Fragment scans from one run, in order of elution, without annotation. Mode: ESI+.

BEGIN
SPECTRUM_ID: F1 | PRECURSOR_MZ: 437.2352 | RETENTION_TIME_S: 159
Peak m/z	RelativeIntensity
101.006	33
163.075	34
164.971	29
197.025	33
232.122	50
253.139	29
277.063	34
282.898	33
298.874	40
298.898	28
310.911	31
311.951	33
319.095	29
320.932	36
339.876	41
341.213	34
345.417	29
348.427	33
357.972	43
359.653	38
359.872	29
361.914	27
362.308	31
367.959	29
371.077	34
402.693	43
433.837	37
435.255	30
437.237	999
END

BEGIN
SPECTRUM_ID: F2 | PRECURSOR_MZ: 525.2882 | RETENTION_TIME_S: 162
Peak m/z	RelativeIntensity
133.082	37
134.979	43
201.082	36
217.995	43
223.885	56
312.056	47
337.864	33
352.861	53
352.910	40
365.071	35
371.959	51
373.150	46
373.211	70
378.865	47
388.890	47
389.892	46
390.887	45
391.907	37
395.108	36
399.381	39
401.224	40
404.912	33
405.249	34
409.482	44
426.917	63
436.266	41
438.934	54
448.904	54
449.914	44
479.187	43
506.185	52
507.489	45
522.774	40
523.282	64
523.562	48
525.289	999
END

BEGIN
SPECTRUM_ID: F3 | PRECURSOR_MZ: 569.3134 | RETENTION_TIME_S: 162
Peak m/z	RelativeIntensity
220.066	29
223.159	30
232.990	42
277.136	30
288.225	34
294.858	35
301.204	30
305.979	30
307.733	34
360.193	28
373.304	31
386.782	33
407.186	31
415.108	31
427.946	40
429.467	29
464.836	31
475.239	28
476.320	29
481.861	42
482.482	37
545.467	35
545.751	28
551.279	28
567.120	28
567.280	109
567.329	27
569.310	999
END

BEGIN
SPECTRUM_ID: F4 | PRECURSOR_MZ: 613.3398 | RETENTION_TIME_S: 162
Peak m/z	RelativeIntensity
258.138	52
333.136	59
383.037	54
415.976	74
423.102	62
428.893	54
514.232	56
523.999	64
554.035	67
610.903	65
611.309	101
611.395	55
613.340	999
END

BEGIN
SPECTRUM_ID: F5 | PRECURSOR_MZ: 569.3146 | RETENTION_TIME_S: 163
Peak m/z	RelativeIntensity
162.973	63
187.063	65
225.126	59
236.919	59
297.149	105
323.243	60
348.947	54
372.158	63
373.015	60
386.977	65
405.906	59
425.672	85
426.958	57
430.870	54
468.857	75
483.076	54
483.987	68
494.875	80
527.480	71
538.300	57
546.495	89
548.469	55
565.822	111
567.304	105
567.331	108
567.390	55
569.314	999
END

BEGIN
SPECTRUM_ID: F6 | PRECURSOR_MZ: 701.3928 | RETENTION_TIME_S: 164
Peak m/z	RelativeIntensity
180.983	85
215.061	68
345.161	65
405.036	54
442.280	54
454.379	53
483.812	72
504.270	72
513.794	53
543.113	51
592.993	57
600.767	51
691.437	59
699.405	47
701.390	999
END

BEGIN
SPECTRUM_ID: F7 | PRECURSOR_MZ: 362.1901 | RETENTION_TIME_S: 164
Peak m/z	RelativeIntensity
128.057	77
133.087	102
134.976	85
140.055	129
147.096	89
151.101	81
155.099	182
174.867	85
175.099	106
177.113	199
199.128	112
211.952	79
212.994	104
243.132	81
253.139	73
278.098	95
278.935	75
283.155	93
283.179	104
285.024	77
301.073	91
303.179	114
305.217	112
309.176	83
310.882	79
317.143	93
318.157	77
322.921	93
325.221	81
351.200	89
359.243	79
360.219	81
362.191	999
END

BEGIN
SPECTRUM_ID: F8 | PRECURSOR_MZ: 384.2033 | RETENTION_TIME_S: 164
Peak m/z	RelativeIntensity
111.044	69
133.085	49
136.975	86
175.091	55
177.113	107
183.011	45
188.107	62
190.943	49
214.991	47
220.902	48
221.136	54
230.953	51
241.184	47
243.151	47
247.089	100
248.963	49
291.026	43
306.895	61
307.300	55
308.903	62
308.970	38
325.178	53
326.916	56
333.147	49
348.779	61
362.232	81
381.139	53
381.688	56
382.270	31
384.204	999
END

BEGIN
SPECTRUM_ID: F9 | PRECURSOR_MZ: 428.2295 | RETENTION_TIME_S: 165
Peak m/z	RelativeIntensity
133.085	80
161.126	60
177.111	65
183.086	84
188.102	69
197.967	80
199.119	77
201.197	56
203.127	74
230.965	63
232.129	81
245.138	56
252.910	81
254.908	55
257.039	72
265.223	75
266.993	62
283.021	65
292.940	66
293.939	68
311.290	66
324.973	66
325.986	89
342.917	68
348.854	69
353.212	55
354.051	58
373.446	56
385.350	69
399.229	66
405.168	80
405.208	63
407.684	69
425.233	83
426.703	78
428.228	999
END

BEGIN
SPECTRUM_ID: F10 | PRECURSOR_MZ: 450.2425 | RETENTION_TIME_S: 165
Peak m/z	RelativeIntensity
124.081	70
133.085	76
177.000	96
177.110	100
181.058	92
209.960	88
221.136	80
233.136	131
239.139	70
240.128	82
257.984	70
284.174	100
295.186	88
296.319	96
298.184	70
302.092	86
305.151	80
313.224	74
323.218	74
325.228	211
332.954	94
359.245	100
366.086	80
366.829	96
372.190	117
372.696	72
425.742	111
433.212	82
439.746	125
443.692	96
447.224	94
447.721	86
448.245	121
450.241	999
END

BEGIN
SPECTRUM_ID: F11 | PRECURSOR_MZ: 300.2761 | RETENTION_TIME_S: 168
Peak m/z	RelativeIntensity
125.041	85
140.147	68
141.150	71
162.978	89
171.123	86
179.968	96
182.094	76
197.041	85
200.955	66
202.955	88
205.129	71
210.082	98
218.039	63
219.971	85
220.095	68
221.951	81
223.945	75
224.952	68
227.179	71
230.956	66
236.987	93
239.115	63
240.983	101
241.125	78
247.111	73
248.945	58
261.191	61
263.730	93
276.937	70
282.199	68
286.326	89
298.110	88
300.276	999
END

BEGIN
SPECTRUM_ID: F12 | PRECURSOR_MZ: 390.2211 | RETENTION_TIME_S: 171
Peak m/z	RelativeIntensity
133.101	60
140.920	52
149.021	112
150.029	43
178.118	107
179.122	51
197.117	48
205.131	999
206.135	306
207.131	51
208.829	43
209.047	65
231.970	43
234.929	48
248.976	44
252.936	60
279.167	60
281.133	52
283.943	44
300.280	245
300.776	56
301.280	61
302.189	48
302.283	78
303.135	63
303.180	59
305.955	63
314.159	62
318.925	63
319.213	55
319.974	52
371.230	54
390.220	138
END

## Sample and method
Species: Cyanobacteria
Acquired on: maXis
Preparation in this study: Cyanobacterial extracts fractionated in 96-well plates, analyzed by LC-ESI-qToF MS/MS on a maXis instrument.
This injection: method: LC-ESI-qToF MS/MS, maXis
Project: Cyanobacteria
